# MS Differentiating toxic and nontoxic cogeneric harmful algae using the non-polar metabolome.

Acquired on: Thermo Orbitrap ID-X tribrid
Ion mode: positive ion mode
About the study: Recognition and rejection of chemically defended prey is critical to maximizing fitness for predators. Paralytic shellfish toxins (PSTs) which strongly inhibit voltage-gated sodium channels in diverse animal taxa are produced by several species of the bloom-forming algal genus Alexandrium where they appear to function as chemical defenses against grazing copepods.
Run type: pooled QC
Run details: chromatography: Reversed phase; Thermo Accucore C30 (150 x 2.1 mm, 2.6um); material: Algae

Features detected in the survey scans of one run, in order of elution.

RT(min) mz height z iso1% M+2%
8.24 900.793 1.5e6 - - -
8.24 1088.885 1.4e6 - - -
8.24 928.833 8.8e5 1 60 -
8.24 919.843 7.1e5 - - -
8.24 995.729 5.9e5 - - -
8.26 1728.506 3.2e6 1 48 20
8.26 900.802 2.3e6 1 86 -
8.26 173.448 1.8e6 - - -
8.26 964.833 1.3e6 1 56 -
8.26 936.802 5.7e5 - - -
8.27 1701.491 4.2e6 1 100 58
8.27 856.776 3.2e6 - - -
8.27 1675.475 2.2e6 1 119 69
8.27 976.833 2.1e6 1 81 -
8.27 1699.474 1.3e6 1 79 -
8.27 573.488 1.1e6 - - -
8.27 578.522 1.0e6 - - -
8.27 809.743 1.0e6 - - -
8.27 964.816 7.5e5 - - -
8.27 649.519 7.1e5 - - -
8.27 1879.569 6.4e5 1 153 -
8.28 577.519 1.4e6 - - -
8.28 1731.450 7.4e5 1 85 -
8.28 1168.940 5.9e5 - - -
8.29 978.848 2.7e6 1 69 -
8.29 551.503 1.0e6 1 46 -
8.29 1004.862 7.6e5 1 60 -
8.29 939.820 6.9e5 - - -
8.30 857.779 2.0e6 1 25 -
8.30 173.449 1.5e6 - - -
8.30 1782.475 1.4e6 - - -
8.30 1218.955 1.0e6 - - -
8.30 963.812 9.3e5 - - -
8.30 943.715 8.9e5 1 53 -
8.30 623.503 6.6e5 - - -
8.30 951.821 4.6e6 1 33 -
8.30 851.710 2.4e6 1 74 32
8.30 952.823 2.0e6 1 76 -
8.30 875.790 1.8e6 1 49 -
8.30 808.739 1.2e6 - - -
8.30 1735.518 9.2e5 1 97 102
8.30 1021.890 8.4e5 - - -
8.30 937.797 7.1e5 - - -
8.30 792.781 7.0e5 - - -
8.31 950.819 3.6e6 - - -
8.31 1806.478 1.3e6 1 154 97
8.31 1832.493 1.3e6 1 148 104
8.31 1756.461 1.2e6 1 113 81
8.31 940.833 1.2e6 1 57 -
8.31 1050.849 1.1e6 1 81 -
8.31 1167.936 1.0e6 - - -
8.31 782.724 9.1e5 1 40 -
8.31 1780.461 7.0e5 - - -
8.31 1008.838 6.7e5 - - -
8.32 1152.896 2.4e6 1 98 45
8.32 917.699 5.4e5 - - -
8.33 1216.948 2.1e6 1 101 -
8.33 1881.577 7.0e5 - - -
8.34 908.807 3.3e6 1 72 26
8.34 1939.582 6.7e5 - - -
8.35 1868.504 2.9e6 1 149 -
8.35 1044.896 2.7e6 1 85 33
8.35 834.755 1.2e6 1 64 25
8.35 1166.932 9.1e5 - - -
8.35 1941.581 7.5e5 1 110 92
8.35 828.744 5.5e5 1 47 -
8.36 1058.911 2.2e6 1 74 25
8.36 1002.848 1.4e6 1 78 -
8.37 979.772 3.4e6 1 74 21
8.37 953.757 3.1e6 1 74 23
8.38 1192.948 1.6e6 1 89 42
8.38 1143.935 8.6e5 - - -
8.38 1003.773 7.7e5 1 59 -
8.38 413.266 7.1e5 1 31 -
8.38 458.420 7.0e5 1 34 -
8.39 492.405 2.4e6 1 32 8
8.39 1242.964 1.0e6 1 97 -
8.40 1126.880 1.1e6 1 76 26
8.40 1026.845 7.1e5 1 69 23
8.40 972.802 5.5e5 1 78 -
8.41 929.757 3.4e6 1 65 20
8.41 994.880 3.1e6 1 65 24
8.41 1008.895 2.1e6 1 88 26
8.41 877.726 1.6e6 1 63 -
8.41 903.742 1.2e6 1 63 16
8.41 968.864 1.2e6 1 84 26
8.41 953.836 9.9e5 1 39 -
8.41 955.773 5.5e5 1 56 27
8.41 942.848 2.0e6 1 64 -
8.41 860.770 1.4e6 1 63 -
8.41 956.864 1.3e6 - - -
8.41 982.880 8.6e5 1 72 29
8.43 880.796 1.3e6 1 52 -
8.43 1755.537 1.1e6 1 117 62
8.43 1729.521 9.9e5 1 112 92
8.43 1677.491 7.8e5 1 127 -
8.44 1684.462 2.5e6 1 122 80
8.44 1703.506 1.2e6 1 141 -
8.45 904.833 2.9e6 1 72 -
8.45 852.782 2.3e6 - - -
